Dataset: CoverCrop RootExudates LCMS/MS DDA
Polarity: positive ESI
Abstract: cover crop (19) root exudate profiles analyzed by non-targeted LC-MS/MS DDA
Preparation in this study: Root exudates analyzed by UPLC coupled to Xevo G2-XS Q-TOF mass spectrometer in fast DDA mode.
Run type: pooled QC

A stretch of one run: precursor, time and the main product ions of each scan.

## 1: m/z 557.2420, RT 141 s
557.2474  0.08
548.2767  0.14
540.2706  0.12
540.2384  0.13
539.2534  1.00
538.2488  0.07
521.2736  0.08
521.2484  0.24
495.1848  0.10
431.0601  0.07
407.2107  0.35
407.1966  0.13
406.2210  0.19
406.1996  0.15
395.1101  0.19
395.0775  0.07
389.2081  0.07
377.1962  0.12
371.1794  0.08
359.1852  0.07
263.1641  0.07
245.1658  0.08
244.1531  0.62
228.1658  0.07
227.1541  0.09
226.1504  0.07
127.0399  0.07
116.0446  0.09

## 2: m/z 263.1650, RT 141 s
223.1285  0.12
222.1332  0.66
222.1219  0.73
218.0464  0.12
213.1315  0.29
203.0873  0.14
192.1073  0.12
183.9955  0.14
181.0664  0.12
178.0932  0.13
176.0491  0.21
175.1596  0.24
174.1478  0.60
157.1400  0.19
156.1398  0.93
148.0488  0.16
138.1382  0.20
130.0948  0.12
130.0838  0.86
118.0709  0.18
116.1061  0.33
114.0886  0.27
113.1229  0.27
108.0427  0.11
98.0972  1.00
91.0541  0.14
72.0456  0.15
72.0415  0.11

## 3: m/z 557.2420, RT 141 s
540.2773  0.07
540.2444  0.32
539.2596  1.00
539.2391  0.49
489.7221  0.10
408.2157  0.14
407.2095  0.30
407.1965  0.13
406.2122  0.15
390.2192  0.08
389.1867  0.07
377.1960  0.11
376.1857  0.11
359.1916  0.13
359.1789  0.11
358.1661  0.07
263.1709  0.15
246.1745  0.10
245.1609  0.50
244.1644  0.39
244.1524  0.26
244.1436  0.12
234.1355  0.15
227.1595  0.07
195.0780  0.08
164.0679  0.08
116.0758  0.08
101.0576  0.08

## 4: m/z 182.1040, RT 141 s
165.0621  0.09
165.0217  0.09
156.0919  0.09
152.0925  0.07
140.0844  0.07
133.0669  0.07
127.0529  0.09
126.0720  0.07
123.0545  0.07
122.0951  0.08
118.0702  0.13
116.0729  0.40
116.0574  0.07
112.0628  0.12
111.0971  0.06
100.9699  0.06
100.9394  0.12
100.9301  0.26
100.0594  0.07
99.9448  0.07
97.9689  1.00
96.0624  0.12
96.0444  0.06
84.0429  0.06
82.0438  0.07
77.0444  0.09
67.0579  0.06
56.9427  0.13

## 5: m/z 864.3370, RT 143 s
864.3393  1.00
856.1243  0.06
828.3016  0.03
767.1422  0.03
667.1947  0.06
607.6689  0.07
601.2076  0.02
600.2637  0.03
581.1061  0.03
495.9245  0.02
438.1988  0.09
438.1847  0.06
420.1801  0.02
355.0770  0.03
276.1400  0.08
258.1357  0.06

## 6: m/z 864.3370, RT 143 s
864.3379  1.00
847.3103  0.03
846.3241  0.02
846.1510  0.02
829.3192  0.03
829.2963  0.02
772.5810  0.02
769.6127  0.02
719.9534  0.02
679.9769  0.02
637.9973  0.02
614.5346  0.02
601.2536  0.02
600.2609  0.02
475.1662  0.02
438.2069  0.17
420.2017  0.04
420.1828  0.03
392.2014  0.02
347.1681  0.02
277.1411  0.03
276.1431  0.08
258.1256  0.08

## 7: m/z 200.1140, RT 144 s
182.1365  0.50
152.0896  0.05
143.1078  0.08
142.1018  1.00
140.0877  0.36
114.0724  0.09
98.0971  0.42
96.0804  0.04

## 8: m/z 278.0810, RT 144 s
215.0818  0.08
214.0984  0.26
201.0464  0.56
146.0605  1.00
145.0163  0.04
128.0492  0.17
82.0540  0.06

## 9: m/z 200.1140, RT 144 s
182.1365  0.36
144.0814  0.05
142.1033  1.00
140.9559  0.07
140.0867  0.17
126.0763  0.05
126.0690  0.04
119.0505  0.05
100.0592  0.14
99.0984  0.06
98.0990  0.53
81.0724  0.04
72.9379  0.04

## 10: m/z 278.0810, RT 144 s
214.0977  0.28
201.0477  0.61
146.0604  1.00
145.0238  0.04
128.0500  0.22

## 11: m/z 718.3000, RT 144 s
701.3298  0.25
701.3071  0.62
700.3008  1.00
683.1173  0.12
665.3059  0.11
659.3109  0.11
625.1262  0.24
602.1799  0.15
543.6129  0.11
538.2360  0.21
483.0142  0.11
468.1024  0.11
437.1553  0.13
386.9999  0.12
385.1143  0.13
334.9340  0.12
281.0935  0.16
262.1702  0.11
245.1564  0.19
244.1684  0.13
244.1513  0.25
227.1516  0.10
226.1364  0.10
214.1511  0.21
209.1309  0.14
178.1209  0.11
147.0805  0.12
61.0385  0.16

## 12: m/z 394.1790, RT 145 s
376.1959  0.16
358.1871  0.05
245.1574  0.09
244.1541  1.00
226.1438  0.20

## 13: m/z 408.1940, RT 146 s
390.2188  0.09
262.1621  0.11
245.1545  0.04
244.1537  1.00
228.1606  0.09
226.1452  0.23
85.0309  0.07

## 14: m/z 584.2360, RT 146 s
568.2748  0.18
567.2510  0.27
567.2298  0.10
566.2675  0.66
566.2448  1.00
548.2484  0.35
548.2286  0.14
541.1754  0.12
471.7027  0.09
424.2255  0.12
389.2060  0.07
382.1483  0.10
381.1100  0.06
379.0212  0.07
376.1990  0.10
276.1878  0.09
276.1427  0.15
268.0528  0.08
266.0709  0.08
262.1664  0.21
260.1413  0.12
259.0800  0.06
245.1478  0.10
244.1572  0.82
242.1386  0.07
233.0662  0.20
108.0593  0.07
99.0082  0.06

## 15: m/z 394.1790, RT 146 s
376.1962  0.15
358.1885  0.06
245.1580  0.09
244.1538  1.00
226.1434  0.23

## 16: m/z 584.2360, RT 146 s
584.2408  0.36
567.2366  0.08
567.1209  0.06
566.2780  0.18
566.2473  1.00
548.2417  0.08
510.2256  0.06
450.1537  0.06
424.2307  0.09
423.0707  0.08
407.2212  0.08
407.1962  0.06
406.2112  0.10
393.1816  0.09
355.1629  0.07
307.0725  0.06
270.1151  0.07
265.1654  0.08
263.1719  0.07
262.1625  0.21
246.0948  0.07
245.1520  0.14
244.1673  0.21
244.1526  0.93
242.1430  0.12
230.1486  0.06
227.1430  0.07
178.1245  0.07

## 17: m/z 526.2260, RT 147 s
509.2594  0.16
509.2413  0.20
508.2420  0.83
490.2365  0.18
481.1778  0.05
473.2171  0.07
472.2213  0.12
394.2014  0.14
377.2068  0.11
376.2012  0.35
358.1830  0.08
347.1881  0.05
325.2334  0.07
262.1821  0.17
262.1656  0.12
244.1551  1.00
232.1461  0.07
227.1615  0.05
226.1537  0.24
226.1404  0.23
219.0930  0.12
214.1467  0.12
214.1367  0.11
212.0807  0.07
208.1452  0.07
178.1304  0.11
178.1215  0.07
115.0460  0.12

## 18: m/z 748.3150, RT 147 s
748.3231  1.00
731.3121  0.30
730.3358  0.20
730.3105  0.68
717.2440  0.04
716.4589  0.03
708.7693  0.04
703.9207  0.05
686.2188  0.03
576.2344  0.03
548.2048  0.03
541.9990  0.05
531.0859  0.05
450.1196  0.06
433.6846  0.04
407.2065  0.03
406.2239  0.12
335.0290  0.03
287.1301  0.03
262.1658  0.09
244.1581  0.27
244.1475  0.08
226.1511  0.04
226.1387  0.09
112.1145  0.03

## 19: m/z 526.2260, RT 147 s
509.2377  0.10
508.2559  0.15
508.2357  0.54
490.2351  0.05
404.2737  0.04
394.1967  0.05
386.9553  0.05
376.2267  0.05
376.2018  0.25
359.1828  0.07
358.1866  0.22
262.1685  0.28
252.1363  0.04
245.1709  0.05
244.1535  1.00
232.1558  0.05
227.1501  0.05
226.1456  0.25
214.1452  0.16
178.1196  0.07
115.0423  0.06
73.0293  0.07

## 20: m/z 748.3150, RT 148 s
748.3199  1.00
731.3393  0.18
731.3112  0.06
730.3213  0.98
568.2659  0.05
245.1611  0.08
244.1537  0.37
228.1576  0.05
226.1400  0.20

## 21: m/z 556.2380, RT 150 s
548.2242  0.05
539.2593  0.28
538.2501  1.00
520.2436  0.06
502.2459  0.09
478.4928  0.05
458.1325  0.04
433.0775  0.05
406.2033  0.17
395.1292  0.04
394.2130  0.07
354.0593  0.05
299.0621  0.06
293.0368  0.04
257.1370  0.05
245.1668  0.05
244.1590  0.41
244.1447  0.10
226.1417  0.05
209.1113  0.04
195.1244  0.14
186.0906  0.04
172.1166  0.10
167.0999  0.04
141.0192  0.08
73.0307  0.07

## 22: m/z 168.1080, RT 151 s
148.1110  0.04
115.0530  0.07
112.0783  0.15
111.0970  0.06
111.0883  0.06
111.0808  0.12
110.0973  1.00
109.0987  0.05
108.9561  0.06
108.0792  0.08
107.0828  0.06
105.0670  0.08
95.0764  0.29
95.0715  0.17
94.0663  0.52
93.0724  0.41
93.0664  0.26
91.0561  0.36
86.0633  0.10
82.0650  0.08
81.0528  0.06
80.0519  0.17
77.0389  0.07
67.0512  0.04

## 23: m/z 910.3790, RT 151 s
910.3693  1.00
893.3951  0.08
893.3641  0.15
893.3359  0.06
892.4428  0.06
892.3957  0.09
892.3671  0.25
877.1215  0.04
866.1693  0.07
816.2860  0.08
798.7353  0.16
766.4085  0.06
758.5980  0.05
758.5732  0.06
748.1187  0.07
693.9062  0.04
693.1272  0.05
690.1428  0.07
598.5615  0.04
565.0963  0.09
389.8507  0.07
380.1272  0.04
313.9521  0.04
245.1556  0.08

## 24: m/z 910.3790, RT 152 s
910.3787  1.00
901.4246  0.04
893.3525  0.07
892.3715  0.14
892.3438  0.12
891.3480  0.04
876.1292  0.07
848.3087  0.04
808.6910  0.07
799.2930  0.05
795.9793  0.08
750.3474  0.08
711.0483  0.14
582.0952  0.04
545.4400  0.04
463.8786  0.11
290.1538  0.04
264.1022  0.06

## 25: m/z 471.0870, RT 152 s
467.0293  0.08
441.0910  0.13
409.1208  0.09
383.2320  0.12
374.1392  0.11
351.9092  0.14
347.0942  0.07
330.1000  0.09
329.0826  1.00
315.1716  0.07
311.0962  0.09
310.1803  0.13
294.1007  0.07
287.1126  0.10
277.1440  0.07
272.8748  0.08
267.0838  0.11
253.1087  0.08
244.0240  0.08
225.0884  0.08
224.1301  0.07
208.7788  0.07
185.0467  0.08
149.0633  0.16
147.0136  0.18
147.0046  0.13
140.0357  0.07
116.0699  0.12

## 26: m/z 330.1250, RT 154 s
312.1891  0.18
295.1303  0.08
286.1621  0.09
285.1477  0.09
284.2313  0.10
284.1296  0.10
270.1917  0.12
234.1496  0.08
227.1196  0.09
213.0677  0.09
196.1456  0.13
170.1211  0.09
160.1235  0.10
160.0670  0.09
144.0633  0.20
140.1203  0.12
139.0480  0.10
126.0590  0.46
126.0535  1.00
123.0609  0.12
112.1138  0.14
109.0519  0.08
108.0439  0.17
100.0894  0.13
97.0281  0.12
96.0821  0.10
84.0809  0.09
83.0834  0.12

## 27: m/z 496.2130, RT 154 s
479.2393  0.09
478.2442  0.26
478.2309  0.57
414.9080  0.10
388.1886  0.07
366.1566  0.07
364.2016  0.15
346.1809  0.15
336.0945  0.07
335.1968  0.10
312.0500  0.09
299.1440  0.07
274.1699  0.08
244.1586  0.10
232.1538  0.27
229.0819  0.08
224.0988  0.23
215.1483  0.06
215.1421  0.10
214.1423  1.00
212.1000  0.05
211.0713  0.06
196.1227  0.10
154.0895  0.06
132.0687  0.13
131.0312  0.07
115.0418  0.06
69.0257  0.06

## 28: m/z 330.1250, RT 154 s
312.1416  0.09
296.1436  0.07
287.1671  0.10
286.1670  0.12
253.9938  0.06
244.1648  0.09
239.0832  0.11
230.1300  0.06
229.0332  0.07
226.1326  0.08
214.0278  0.09
213.0345  0.09
166.0202  0.07
128.0695  0.09
126.0565  1.00
121.0883  0.09
115.0922  0.07
115.0385  0.14
112.1106  0.15
110.1026  0.07
108.0447  0.12
97.0296  0.14
95.0501  0.16
85.0290  0.12
84.0456  0.16
83.0871  0.09
81.0364  0.10
55.0568  0.09

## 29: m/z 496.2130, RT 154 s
496.2122  0.19
479.2300  0.18
479.1812  0.06
478.2214  0.58
467.1553  0.08
455.2544  0.06
392.7781  0.07
390.1797  0.06
385.0712  0.07
373.1708  0.07
367.1111  0.16
365.2176  0.07
347.2055  0.07
347.1836  0.07
346.1932  0.18
291.0791  0.09
280.1054  0.06
253.1146  0.08
232.1557  0.25
215.1456  0.09
214.1445  1.00
210.1572  0.06
196.1437  0.10
173.1317  0.06
157.0080  0.08
138.0562  0.06
133.0503  0.06
118.0834  0.06

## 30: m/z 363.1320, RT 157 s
346.1863  0.42
339.2284  1.00
323.0663  0.32
320.1541  0.42
318.1158  0.35
280.0894  0.39
265.0729  0.48
264.0716  0.32
263.0777  0.39
258.1031  0.31
258.0117  0.31
245.0920  0.34
230.1003  0.34
213.0516  0.31
202.0649  0.59
201.1058  0.52
199.0786  0.30
179.1429  0.58
174.1465  0.41
171.1337  0.51
146.9662  0.56
139.0508  0.39
132.0692  0.31
132.0480  0.62
121.0674  0.30
112.9741  0.61
111.0410  0.43
83.0681  0.35

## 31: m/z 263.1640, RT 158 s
182.0464  0.27
175.1554  0.19
174.1618  0.24
174.1479  1.00
167.0725  0.06
157.1444  0.11
156.1369  0.84
154.0881  0.07
152.1237  0.10
142.0664  0.06
138.1296  0.13
136.0395  0.13
135.0593  0.08
135.0097  0.06
131.0935  0.13
130.0851  0.46
123.0958  0.09
116.1067  0.24
114.0954  0.15
112.1121  0.08
107.0570  0.09
106.0271  0.06
99.1068  0.06
98.0959  0.79
97.0952  0.07
72.0490  0.16
72.0441  0.16
70.0659  0.10

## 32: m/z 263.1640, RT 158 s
214.0249  0.07
192.1629  0.07
182.0466  0.46
176.1036  0.07
175.1540  0.06
174.1476  1.00
173.1132  0.11
172.0779  0.07
166.0871  0.14
157.1407  0.10
156.1459  0.12
156.1357  0.31
152.1225  0.10
146.0617  0.07
136.0792  0.09
134.9958  0.06
130.0852  0.31
128.1158  0.08
127.0798  0.07
116.1073  0.50
114.0955  0.21
112.1198  0.08
112.1112  0.09
98.0942  0.60
79.0574  0.10
72.0516  0.11
72.0432  0.20
70.0644  0.10

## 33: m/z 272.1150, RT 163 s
254.1381  0.13
172.0601  0.52
128.0787  0.09
128.0695  0.60
126.0536  0.04
112.0485  0.06
111.0444  1.00
96.0442  0.45
83.0862  0.07

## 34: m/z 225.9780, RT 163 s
208.1481  0.05
114.1022  0.06
114.0913  0.12
96.0868  0.04
96.0794  0.07
82.0787  0.04
81.0768  0.24
81.0700  1.00
79.0554  0.50
77.0446  0.07

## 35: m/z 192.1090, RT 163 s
176.1137  0.07
175.1236  1.00
174.1259  0.12
164.1125  0.08
160.0942  0.06
148.1153  0.07
148.0863  0.06
147.0991  0.07
147.0441  0.06
135.1065  0.42
135.0919  0.11
134.1042  0.38
134.0954  0.69
133.0139  0.06
131.0761  0.06
130.0699  0.11
123.0180  0.09
121.0950  0.06
120.0791  0.16
110.9950  0.07
110.9787  0.08
106.0651  0.15
98.0977  0.20
96.0817  0.09
95.0909  0.08
93.0322  0.08
81.9555  0.07
68.9798  0.09

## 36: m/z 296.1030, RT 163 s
215.1044  0.07
213.1051  0.05
201.1362  0.07
190.1257  0.06
186.1286  0.09
182.0929  0.06
176.9944  0.06
176.0620  0.07
169.0981  0.07
165.0983  0.09
165.0184  0.05
164.1370  0.06
164.1058  0.14
164.0918  1.00
154.1056  0.07
149.0930  0.05
148.9917  0.06
148.9819  0.08
142.1190  0.05
140.0684  0.08
139.1236  0.05
126.0620  0.06
112.1185  0.12
112.1127  0.06
106.0619  0.05
105.0434  0.05
105.0323  0.27
100.1123  0.09

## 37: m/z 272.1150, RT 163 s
254.1417  0.12
172.0603  0.35
129.0727  0.04
128.0698  0.61
126.0583  0.09
111.0447  1.00
96.0449  0.44

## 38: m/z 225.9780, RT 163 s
208.9811  0.05
154.9405  0.05
127.0548  0.04
114.0966  0.07
114.0899  0.05
96.0820  0.10
93.9846  0.05
81.0708  1.00
81.0438  0.05
80.0582  0.06
79.9897  0.04
79.0535  0.25
77.0370  0.07
67.0548  0.04

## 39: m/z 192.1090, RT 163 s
177.1160  0.07
176.1123  0.21
175.1434  0.08
175.1297  0.17
175.1229  0.60
175.0565  0.14
164.1122  0.11
160.1091  0.09
159.1051  0.08
147.0647  0.11
138.0231  0.09
136.1213  0.08
135.1037  0.40
134.0980  1.00
132.0819  0.12
131.0697  0.24
125.0272  0.07
115.0543  0.08
111.0131  0.07
110.0659  0.11
109.9482  0.17
109.0828  0.11
109.0149  0.08
108.0784  0.14
107.0522  0.18
106.0605  0.07
92.9786  0.09
75.0230  0.07

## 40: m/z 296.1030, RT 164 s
278.1855  0.12
261.1579  0.18
260.0728  0.30
256.0170  0.06
254.0121  0.09
244.1425  0.06
236.1640  0.07
234.1708  0.15
232.1011  0.06
220.0598  0.16
215.1124  0.12
206.0067  0.14
194.1079  0.11
192.1087  0.10
189.0455  0.06
178.0891  0.09
165.0970  0.09
164.0909  1.00
160.9623  0.07
156.0610  0.09
143.0813  0.09
142.0965  0.09
138.0576  0.07
112.1176  0.12
112.1112  0.26
105.0342  0.36
83.0915  0.08
77.0401  0.15

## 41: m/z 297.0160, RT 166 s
278.8982  0.06
270.1365  0.09
262.0856  0.05
257.0893  0.10
223.2100  0.06
215.1077  0.06
205.0729  0.05
198.1476  0.06
195.1049  0.06
182.0502  0.07
168.0737  0.10
167.0343  0.06
150.0662  0.08
146.1079  0.05
145.0752  0.06
133.0027  0.06
129.0226  0.06
123.0436  0.11
114.1237  0.05
112.1142  0.43
105.0703  0.05
105.0345  1.00
104.1096  0.11
101.0252  0.12
85.0816  0.09
77.0427  0.12
77.0388  0.30
70.0673  0.13

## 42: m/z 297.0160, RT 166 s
256.0806  0.05
241.1130  0.05
238.1029  0.05
237.1577  0.05
211.0943  0.08
205.1413  0.06
205.0537  0.06
204.1077  0.07
200.0772  0.11
198.0883  0.06
198.0711  0.08
196.9909  0.05
194.0489  0.07
182.0488  0.06
173.0965  0.06
160.0754  0.06
156.0772  0.07
149.0238  0.07
148.0471  0.10
131.0049  0.09
123.9988  0.07
116.0718  0.08
112.1189  0.09
112.1102  0.22
106.0347  0.12
105.0332  1.00
83.0866  0.14
77.0454  0.09

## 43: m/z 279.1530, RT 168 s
202.0473  0.06
201.0462  1.00
173.0540  0.06
146.0674  0.06
130.0867  0.46
72.0441  0.19

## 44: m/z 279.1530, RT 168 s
202.0507  0.09
201.0469  1.00
146.0675  0.07
130.0880  0.52
72.0459  0.17

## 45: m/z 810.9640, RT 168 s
795.3168  0.11
776.1604  0.07
672.2000  0.10
660.5097  0.06
631.9105  0.06
608.2338  0.37
605.1286  0.09
562.1190  0.08
533.3442  0.10
533.1364  0.07
462.1267  0.11
443.4976  0.05
421.1623  0.07
421.1473  0.18
415.1350  0.07
413.1568  0.06
405.1565  0.07
223.1064  0.16
220.0822  0.06
218.0753  0.11
218.0614  0.13
188.0948  1.00
170.0848  0.32
138.0663  0.09
138.0565  0.09
129.0570  0.05
128.0673  0.09
126.0570  0.11

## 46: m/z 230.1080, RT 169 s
186.0368  0.04
159.1046  0.05
149.0735  0.04
148.0771  0.05
148.0615  0.10
142.0724  0.06
135.0968  0.05
135.0835  0.09
133.0207  0.06
129.0716  0.04
116.0366  0.16
102.0557  1.00
99.0534  0.05
88.0477  0.05
88.0359  0.06
83.0871  0.08
81.0711  0.10
74.0249  0.26
60.0456  0.08

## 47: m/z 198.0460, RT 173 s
181.1302  0.14
180.0691  0.15
170.0982  0.16
156.0571  0.08
148.0095  0.12
144.0844  0.10
140.0414  0.10
138.0434  0.11
137.9665  0.10
134.0782  0.07
125.0472  0.19
124.9662  0.09
123.0834  1.00
123.0758  0.33
116.9808  0.32
116.9715  0.16
116.9251  0.12
116.1083  0.07
116.0351  0.09
98.1029  0.12
97.0578  0.24
97.0522  0.12
83.0616  0.12
82.0461  0.07
80.0494  0.30
71.0564  0.20
70.0683  0.09
61.0089  0.08

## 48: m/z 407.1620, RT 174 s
407.1603  1.00
405.2559  0.18
390.1610  0.34
389.1932  0.30
364.1167  0.19
348.2142  0.34
345.1985  0.18
274.1614  0.15
261.1339  0.16
255.0892  0.24
245.1729  0.21
244.1622  0.28
235.1541  0.15
229.1619  0.14
215.1557  0.46
209.1384  0.20
205.1418  0.14
205.0889  0.16
204.9885  0.19
186.0868  0.18
146.0403  0.23
134.0729  0.15
132.0715  0.15
129.1075  0.15
128.0905  0.51
128.0814  0.18
112.1248  0.29
112.1089  0.43

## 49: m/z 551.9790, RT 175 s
543.7364  0.19
534.2400  0.04
455.1571  0.04
402.1791  0.08
390.1734  0.08
384.1825  0.09
341.9784  0.06
323.1259  0.05
315.0949  0.04
311.1716  0.05
253.0586  0.05
237.9580  0.40
193.9670  1.00
122.0765  0.06
112.1190  0.07

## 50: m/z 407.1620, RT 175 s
389.1958  0.49
353.1935  0.38
349.1783  0.40
346.1728  0.32
308.2113  0.41
308.1007  0.33
281.1488  0.47
270.1659  0.75
265.1559  0.69
259.1907  0.43
244.0496  0.32
242.0770  0.53
228.1036  0.36
218.1611  0.31
215.1535  0.44
207.1393  0.31
205.0170  0.36
193.1267  0.39
192.1734  0.49
184.0411  0.29
179.0159  0.46
174.0536  0.30
165.0935  0.29
124.0396  0.29
119.0634  1.00
117.0418  0.36
112.0874  0.37
111.0442  0.30

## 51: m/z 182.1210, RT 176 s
168.0507  0.07
165.0683  0.06
165.0557  0.06
156.9911  0.08
151.0479  0.07
149.0821  0.06
147.0061  0.60
145.0865  0.06
141.0527  0.06
137.1101  0.06
128.0556  0.06
127.0637  0.09
125.0620  0.08
119.0141  0.13
108.0680  0.06
100.9554  0.06
100.0243  0.08
99.9465  0.06
97.9704  1.00
97.0309  0.08
93.0588  0.07
91.0224  0.09
91.0169  0.06
81.0311  0.13
77.0404  0.09
71.0504  0.10
56.9454  0.05
56.9403  0.05
